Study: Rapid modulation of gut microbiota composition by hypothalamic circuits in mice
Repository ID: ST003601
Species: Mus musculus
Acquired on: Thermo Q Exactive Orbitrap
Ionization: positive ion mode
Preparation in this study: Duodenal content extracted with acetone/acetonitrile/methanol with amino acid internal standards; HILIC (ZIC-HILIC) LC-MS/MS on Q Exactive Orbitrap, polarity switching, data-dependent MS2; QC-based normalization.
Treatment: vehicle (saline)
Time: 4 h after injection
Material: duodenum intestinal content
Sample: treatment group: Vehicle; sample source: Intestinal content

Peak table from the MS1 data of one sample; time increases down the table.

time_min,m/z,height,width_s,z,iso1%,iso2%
23.01,250.972,2.8e4,193,-,-,-
23.06,226.936,4.9e4,193,-,-,-
23.11,227.925,3.7e4,170,-,-,-
23.11,96.922,3.2e4,151,-,-,-
23.11,132.987,3.0e4,64,-,-,-
23.17,114.063,1.3e5,71,-,-,-
23.17,293.896,3.2e4,54,-,-,-
23.27,116.071,1.4e6,13,-,-,-
23.27,83.063,2.3e5,38,-,-,-
23.33,137.046,1.1e6,145,-,-,-
23.33,426.321,6.2e4,51,-,-,-
23.33,224.128,2.9e4,87,-,-,-
23.38,175.954,7.1e4,254,-,-,-
23.38,331.283,3.0e4,42,-,-,-
23.49,144.982,1.2e6,19,-,-,-
23.49,88.076,9.2e5,26,-,-,-
23.49,79.990,5.3e5,26,-,-,-
23.49,81.048,8.2e4,19,-,-,-
23.49,216.196,3.2e4,161,-,-,-
23.49,226.165,3.1e4,55,-,-,-
23.54,116.071,1.4e6,26,-,-,-
23.65,83.041,1.0e5,48,-,-,-
23.70,79.990,4.8e5,45,-,-,-
23.75,199.001,2.7e5,55,-,-,-
23.75,201.976,1.8e5,71,-,-,-
23.75,243.002,8.9e4,90,-,-,-
23.75,141.983,7.9e4,68,-,-,-
23.75,183.010,4.0e4,94,-,-,-
23.75,75.092,3.8e4,26,-,-,-
23.75,131.533,3.8e4,39,-,-,-
23.75,244.997,3.6e4,106,-,-,-
23.81,211.946,4.4e4,42,-,-,-
23.81,85.076,3.5e4,199,-,-,-
23.81,174.957,3.0e4,48,-,-,-
23.86,184.985,6.2e5,61,1,5,37
23.86,200.997,9.3e4,64,-,-,-
23.86,228.007,9.2e4,45,-,-,-
23.86,217.979,3.4e4,90,-,-,-
23.92,144.982,1.2e6,22,-,-,-
23.92,130.159,8.7e5,39,-,-,-
23.92,104.071,8.5e5,61,-,-,-
23.92,226.012,2.5e5,45,-,-,-
23.92,139.988,2.3e5,64,-,-,-
23.92,181.014,1.0e5,77,-,-,-
23.92,203.971,7.9e4,64,-,-,-
23.92,215.984,5.7e4,71,-,-,-
23.92,188.978,3.1e4,64,-,-,-
23.92,182.022,3.1e4,55,-,-,-
23.97,114.034,3.5e4,29,-,-,-
24.02,83.066,3.4e4,45,-,-,-
24.08,88.076,8.6e5,32,-,-,-
24.24,151.061,1.5e6,16,-,-,-
24.24,90.094,3.0e4,29,-,-,-
24.45,116.071,1.5e6,22,-,-,-
24.45,130.159,8.3e5,32,-,-,-
24.45,83.058,3.0e5,71,-,-,-
24.45,95.024,3.5e4,325,-,-,-
24.51,114.070,1.1e5,68,-,-,-
24.51,81.047,9.0e4,122,-,-,-
24.51,206.102,3.4e4,132,-,-,-
24.51,149.074,3.1e4,167,-,-,-
24.67,114.063,1.1e5,68,-,-,-
24.72,104.071,7.4e5,19,-,-,-
24.72,231.170,2.8e4,74,-,-,-
24.83,79.990,5.1e5,29,-,-,-
24.83,83.057,1.3e5,16,-,-,-
24.83,225.207,8.8e4,68,-,-,-
24.83,190.979,5.2e4,58,-,-,-
24.83,226.165,3.0e4,68,-,-,-
24.88,116.071,1.4e6,13,-,-,-
24.88,144.982,1.4e6,55,-,-,-
24.88,88.076,7.9e5,45,-,-,-
24.88,130.159,7.9e5,13,-,-,-
24.94,195.993,4.1e4,61,-,-,-
25.10,82.048,6.2e5,97,-,-,-
25.31,182.985,1.2e6,842,-,-,-
25.31,130.159,8.0e5,26,-,-,-
25.31,201.991,7.7e4,219,-,-,-
25.31,228.134,3.5e4,309,-,-,-
25.31,392.315,2.9e4,61,-,-,-
25.31,214.118,2.8e4,107,-,-,-
25.37,116.071,1.2e6,36,-,-,-
25.37,76.039,4.5e5,106,-,-,-
25.37,224.011,1.6e5,225,-,-,-
25.37,83.080,1.5e5,29,-,-,-
25.37,114.070,9.9e4,36,-,-,-
25.37,218.981,4.0e4,254,-,-,-
25.37,250.972,3.7e4,197,-,-,-
25.37,223.962,3.1e4,81,-,-,-
25.37,307.282,2.9e4,16,-,-,-
25.42,79.990,1.1e6,23,-,-,-
25.42,162.112,3.8e5,13,-,-,-
25.42,160.133,1.1e5,13,-,-,-
25.48,84.062,3.9e4,39,-,-,-
25.53,130.159,7.3e5,23,-,-,-
25.53,104.071,7.2e5,45,-,-,-
25.53,126.055,3.1e5,202,-,-,-
25.58,114.062,8.4e4,77,-,-,-
25.58,257.934,4.3e4,212,-,-,-
25.58,267.962,3.6e4,373,-,-,-
25.58,310.310,3.1e4,280,-,-,-
25.64,506.492,3.2e4,235,-,-,-
25.69,142.061,3.1e4,110,-,-,-
25.80,83.081,1.4e5,29,-,-,-
25.80,95.063,3.9e4,19,-,-,-
25.85,130.159,8.0e5,16,-,-,-
25.85,104.071,6.0e5,23,-,-,-
25.85,60.081,2.6e5,16,-,-,-
25.85,82.053,6.1e4,74,-,-,-
25.85,114.099,3.0e4,180,-,-,-
26.02,172.097,3.0e4,161,-,-,-
26.02,134.966,3.0e4,206,-,-,-
26.07,116.071,1.2e6,45,-,-,-
26.07,82.048,7.7e5,68,-,-,-
26.07,102.091,5.2e5,267,-,-,-
26.07,79.990,5.0e5,32,-,-,-
26.07,165.925,1.7e5,222,-,-,-
26.07,117.066,3.0e4,190,-,-,-
26.07,77.091,2.9e4,135,-,-,-
26.07,214.253,2.9e4,302,-,-,-
26.12,74.096,1.5e6,22,-,-,-
26.12,130.086,1.0e6,42,-,-,-
26.12,137.046,8.1e5,106,-,-,-
26.12,148.993,7.4e5,232,-,-,-
26.12,130.159,7.4e5,16,-,-,-
26.12,88.076,5.7e5,16,-,-,-
26.12,141.113,4.0e5,142,-,-,-
26.12,67.042,3.7e5,26,-,-,-
26.12,60.081,2.9e5,26,-,-,-
26.12,199.975,2.3e5,244,-,-,-
26.12,208.918,1.6e5,209,-,-,-
26.12,277.922,8.4e4,171,-,-,-
26.12,250.903,7.4e4,213,-,-,-
26.12,425.337,6.6e4,183,-,-,-
26.12,240.943,5.9e4,248,-,-,-
26.12,85.076,3.9e4,74,-,-,-
26.12,227.925,3.5e4,39,-,-,-
26.12,106.039,2.9e4,81,-,-,-
26.18,72.081,4.2e5,26,-,-,-
26.18,61.029,1.2e5,212,-,-,-
26.18,266.877,3.6e4,225,-,-,-
26.18,133.061,3.2e4,360,-,-,-
26.23,83.040,1.6e5,29,-,-,-
26.23,82.053,7.4e4,22,-,-,-
26.23,223.884,3.3e4,144,-,-,-
26.28,138.995,8.7e4,232,-,-,-
26.28,189.102,3.0e4,232,-,-,-
26.28,251.185,2.8e4,19,-,-,-
26.28,214.118,2.8e4,45,-,-,-
26.44,74.096,1.3e6,29,-,-,-
26.44,83.040,2.0e5,29,-,-,-
26.44,158.092,2.8e4,45,-,-,-
26.55,90.094,3.3e4,68,-,-,-
26.60,114.070,7.8e4,38,-,-,-
26.60,95.063,4.8e4,68,-,-,-
26.66,116.071,1.2e6,19,-,-,-
26.66,130.086,1.1e6,26,-,-,-
26.66,192.944,3.3e5,222,-,-,-
26.66,60.081,3.0e5,22,1,6,-
26.66,241.002,1.4e5,247,-,-,-
26.66,141.958,8.3e4,216,-,-,-
26.66,293.896,6.1e4,158,-,-,-
26.66,283.103,3.7e4,499,-,-,-
26.66,232.989,3.1e4,180,-,-,-
26.66,123.100,3.1e4,35,-,-,-
26.71,114.070,8.0e4,93,-,-,-
26.71,90.094,3.9e4,19,-,-,-
26.76,82.053,6.4e4,32,-,-,-
26.82,95.064,5.5e4,55,-,-,-
26.92,151.061,1.4e6,16,-,-,-
26.92,90.055,1.4e6,16,-,-,-
26.92,167.922,6.0e4,177,-,-,-
26.98,96.057,6.5e4,100,-,-,-
27.03,108.068,5.5e5,61,-,-,-
27.03,79.990,4.6e5,42,-,-,-
27.03,96.064,4.2e5,48,-,-,-
27.03,67.042,3.9e5,61,-,-,-
27.03,81.064,6.2e4,131,-,-,-
27.03,183.113,3.2e4,116,-,-,-
27.03,373.314,3.1e4,189,-,-,-
27.03,224.892,3.0e4,132,-,-,-
27.08,406.295,4.4e4,164,-,-,-
27.25,82.053,6.4e4,45,-,-,-
27.25,81.025,6.0e4,180,-,-,-
27.25,247.847,4.8e4,193,-,-,-
27.25,189.888,4.3e4,180,-,-,-
27.25,503.501,2.8e4,238,-,-,-
27.25,142.050,2.7e4,205,-,-,-
27.30,107.967,1.5e6,213,-,-,-
27.30,130.086,1.3e6,55,-,-,-
27.30,116.071,1.3e6,29,-,-,-
27.30,104.071,8.6e5,367,-,-,-
27.30,130.159,7.6e5,32,-,-,-
27.30,88.076,4.9e5,39,-,-,-
27.30,141.113,3.4e5,147,-,-,-
27.30,60.081,3.0e5,64,-,-,-
27.30,114.062,7.5e4,125,-,-,-
27.30,181.899,6.6e4,254,-,-,-
27.30,199.917,4.8e4,96,-,-,-
27.30,211.952,4.4e4,23,-,-,-
27.30,249.844,4.3e4,176,-,-,-
27.30,190.107,2.9e4,58,-,-,-
27.35,191.962,3.6e4,225,-,-,-
27.35,142.097,2.7e4,164,-,-,-
27.41,83.080,2.0e5,16,-,-,-
27.41,125.939,3.5e4,231,-,-,-
27.46,96.064,4.2e5,39,-,-,-
27.46,83.053,6.2e4,22,-,-,-
27.52,76.039,3.5e5,22,-,-,-
27.52,83.081,1.7e5,32,-,-,-
27.57,108.068,5.2e5,22,-,-,-
27.62,60.045,4.2e5,45,-,-,-
27.62,438.321,3.4e4,254,-,-,-
27.68,66.034,2.5e5,61,-,-,-
27.68,82.053,8.8e4,13,-,-,-
27.68,350.305,3.0e4,67,-,-,-
27.78,116.071,1.2e6,26,-,-,-
27.78,82.048,7.8e5,26,1,9,-
27.78,168.065,3.0e4,38,-,-,-
28.00,107.967,1.2e6,22,-,-,-
28.00,60.045,5.2e5,32,-,-,-
28.00,172.956,2.3e5,260,-,-,-
28.00,215.979,7.9e4,180,-,-,-
28.00,140.071,7.7e4,270,-,-,-
28.00,114.071,6.6e4,42,-,-,-
28.00,184.108,3.6e4,231,-,-,-
28.00,80.033,3.4e4,125,-,-,-
28.00,143.118,2.8e4,193,-,-,-
28.05,158.154,3.6e4,151,-,-,-
28.05,205.862,3.1e4,128,-,-,-
28.05,307.802,3.0e4,103,-,-,-
28.10,116.071,1.3e6,16,-,-,-
28.10,130.159,7.9e5,32,-,-,-
28.10,137.046,7.0e5,54,-,-,-
28.10,108.068,6.0e5,41,-,-,-
28.10,94.053,5.6e5,150,-,-,-
28.10,74.060,5.6e5,74,-,-,-
28.10,79.990,4.8e5,61,-,-,-
28.10,67.042,4.6e5,77,-,-,-
28.10,60.081,3.9e5,38,1,5,-
28.10,83.040,3.0e5,45,-,-,-
28.10,230.915,1.7e5,215,-,-,-
28.10,232.911,1.2e5,180,-,-,-
28.10,174.953,7.7e4,176,-,-,-
28.10,216.196,3.4e4,90,-,-,-
28.10,194.092,2.9e4,83,-,-,-
28.10,142.061,2.7e4,232,-,-,-
28.15,82.053,8.9e4,106,-,-,-
28.15,165.112,3.6e4,41,-,-,-
28.15,141.048,3.5e4,192,-,-,-
28.15,342.336,2.9e4,57,-,-,-
28.21,83.040,2.7e5,32,-,-,-
28.21,84.044,1.1e5,45,-,-,-
28.26,114.062,7.4e4,64,-,-,-
28.26,114.070,6.1e4,26,-,-,-
28.26,81.025,5.9e4,144,-,-,-
28.31,107.967,1.0e6,16,-,-,-
28.31,82.048,8.6e5,83,-,-,-
28.31,146.980,8.1e5,803,-,-,-
28.31,96.064,4.7e5,61,-,-,-
28.31,83.045,4.3e4,80,-,-,-
28.31,124.039,4.1e4,77,-,-,-
28.31,283.103,3.2e4,119,-,-,-
28.31,210.124,2.9e4,131,-,-,-
28.37,116.071,1.4e6,16,-,-,-
28.37,213.983,2.7e5,218,-,-,-
28.37,196.910,7.3e4,135,-,-,-
28.37,480.368,2.9e4,64,-,-,-
28.37,354.327,2.8e4,293,-,-,-
28.37,123.100,2.8e4,102,-,-,-
28.42,84.060,4.1e4,35,-,-,-
28.53,108.068,5.9e5,42,-,-,-
28.53,83.040,2.9e5,16,-,-,-
28.53,103.955,6.3e4,331,-,-,-
28.53,636.554,3.5e4,45,-,-,-
28.53,188.092,3.1e4,119,-,-,-
28.53,424.305,3.0e4,106,-,-,-
28.53,295.226,3.0e4,99,-,-,-
28.58,83.080,2.9e5,29,-,-,-
28.58,62.060,2.4e5,26,-,-,-
28.63,184.933,2.2e5,163,-,-,-
28.63,186.930,1.4e5,131,-,-,-
28.63,213.123,3.2e4,38,-,-,-
28.69,116.071,1.4e6,26,-,-,-
28.69,130.159,6.8e5,35,-,-,-
28.69,225.959,1.3e5,147,-,-,-
28.74,88.076,4.8e5,51,-,-,-
28.74,62.060,2.3e5,51,-,-,-
28.74,390.300,4.0e4,176,-,-,-
28.74,133.061,3.3e4,235,-,-,-
28.74,639.575,3.0e4,32,-,-,-
28.74,353.268,2.9e4,70,-,-,-
28.74,284.294,2.9e4,70,-,-,-
28.85,61.040,5.1e5,74,-,-,-
28.85,110.020,2.6e5,122,-,-,-
28.85,84.044,1.1e5,29,-,-,-
28.85,96.057,6.5e4,83,-,-,-
28.90,81.043,1.2e5,32,-,-,-
28.90,102.066,9.3e4,138,-,-,-
28.90,256.263,5.1e4,93,-,-,-
28.90,370.355,3.2e4,42,-,-,-
28.90,208.119,2.9e4,80,-,-,-
29.01,83.063,7.0e5,51,-,-,-
29.01,83.081,2.9e5,55,-,-,-
29.06,60.045,7.4e5,70,-,-,-
29.06,156.102,3.3e4,173,-,-,-
29.06,98.071,3.0e4,45,-,-,-
29.12,105.042,1.2e6,26,-,-,-
29.12,72.081,7.3e5,13,-,-,-
29.12,130.050,2.2e5,109,-,-,-
29.12,81.042,1.3e5,38,-,-,-
29.12,227.956,7.1e4,167,-,-,-
29.12,355.284,5.7e4,122,-,-,-
29.12,313.273,3.1e4,19,-,-,-
29.17,61.040,5.4e5,19,-,-,-
29.17,137.046,5.3e5,22,-,-,-
29.17,83.080,3.0e5,16,-,-,-
29.17,83.039,2.3e5,16,-,-,-
29.17,66.034,1.8e5,19,-,-,-
29.17,103.095,6.3e4,118,-,-,-
29.17,280.263,6.3e4,96,-,-,-
29.17,83.071,6.0e4,61,-,-,-
29.17,83.071,5.5e4,55,-,-,-
29.17,113.034,5.4e4,77,-,-,-
29.17,759.570,3.9e4,26,-,-,-
29.17,337.273,3.3e4,90,-,-,-
29.17,212.103,2.9e4,55,-,-,-
29.17,179.118,2.8e4,141,-,-,-
29.22,74.096,7.6e5,13,-,-,-
29.22,108.068,6.0e5,29,-,-,-
29.22,83.065,1.4e5,19,-,-,-
29.22,83.068,1.0e5,16,-,-,-
29.22,145.050,4.4e4,109,-,-,-
29.22,353.268,3.1e4,19,-,-,-
29.27,116.071,1.5e6,29,-,-,-
29.27,74.096,8.9e5,87,-,-,-
29.27,60.081,3.3e5,42,-,-,-
29.27,369.351,9.8e4,58,-,-,-
29.27,331.283,4.9e4,29,-,-,-
29.27,127.039,4.5e4,106,-,-,-
29.27,786.599,4.1e4,106,-,-,-
29.27,220.977,3.9e4,193,-,-,-
29.27,167.056,3.9e4,74,-,-,-
29.27,326.305,3.5e4,286,-,-,-
29.33,61.040,6.0e5,61,-,-,-
29.33,79.990,3.8e5,22,-,-,-
29.33,83.081,1.7e5,10,-,-,-
29.33,83.066,8.6e4,16,-,-,-
29.33,114.062,6.6e4,80,-,-,-
29.33,83.072,4.6e4,35,-,-,-
29.33,194.092,2.8e4,26,-,-,-
29.33,433.283,2.8e4,22,-,-,-
29.38,60.045,7.5e5,45,-,-,-
29.38,198.907,5.9e4,157,-,-,-
29.44,72.081,7.5e5,19,-,-,-
29.44,83.058,6.7e5,45,-,-,-
29.49,116.071,1.5e6,22,-,-,-
29.49,84.044,1.2e5,45,-,-,-
29.60,83.068,7.3e4,32,-,-,-
29.65,83.081,2.0e5,26,-,-,-
29.70,60.081,3.5e5,42,-,-,-
29.70,81.064,5.4e4,196,-,-,-
29.70,782.567,2.8e4,96,-,-,-
29.76,105.042,1.2e6,81,-,-,-
29.76,72.081,7.9e5,26,-,-,-
29.76,130.159,7.2e5,58,-,-,-
29.76,108.068,6.5e5,74,-,-,-
29.76,88.076,5.1e5,26,-,-,-
29.76,79.990,3.9e5,45,-,-,-
29.76,82.053,8.9e4,19,-,-,-
29.76,758.568,7.4e4,90,-,-,-
29.76,96.057,6.8e4,65,-,-,-
29.76,114.062,6.1e4,80,-,-,-
29.76,390.300,3.2e4,64,-,-,-
29.76,164.107,3.0e4,19,-,-,-
29.81,141.048,2.8e4,45,-,-,-
29.81,172.097,2.8e4,36,-,-,-
30.03,82.048,7.3e5,29,-,-,-
30.03,115.070,3.3e5,26,-,-,-
30.08,62.060,1.9e5,65,-,-,-
30.30,94.053,4.5e5,58,-,-,-
30.30,84.044,8.6e4,36,-,-,-
30.30,82.053,7.8e4,13,-,-,-
30.35,146.980,9.2e5,42,-,-,-
30.35,74.096,8.6e5,16,-,-,-
30.35,137.046,5.0e5,39,-,-,-
30.35,83.081,1.9e5,19,-,-,-
30.35,83.041,1.2e5,16,-,-,-
30.40,130.159,7.6e5,36,-,-,-
30.40,79.990,4.1e5,55,-,-,-
30.73,76.039,2.9e5,16,-,-,-
30.73,81.042,1.1e5,16,-,-,-
30.78,114.062,5.4e4,110,-,-,-
30.84,84.044,1.1e5,29,-,-,-
30.89,74.096,8.9e5,39,-,-,-
30.89,88.076,5.1e5,55,-,-,-
30.89,137.046,4.5e5,32,-,-,-
30.89,82.053,7.9e4,78,-,-,-
30.94,60.081,3.3e5,65,-,-,-
30.94,114.070,4.8e4,48,-,-,-
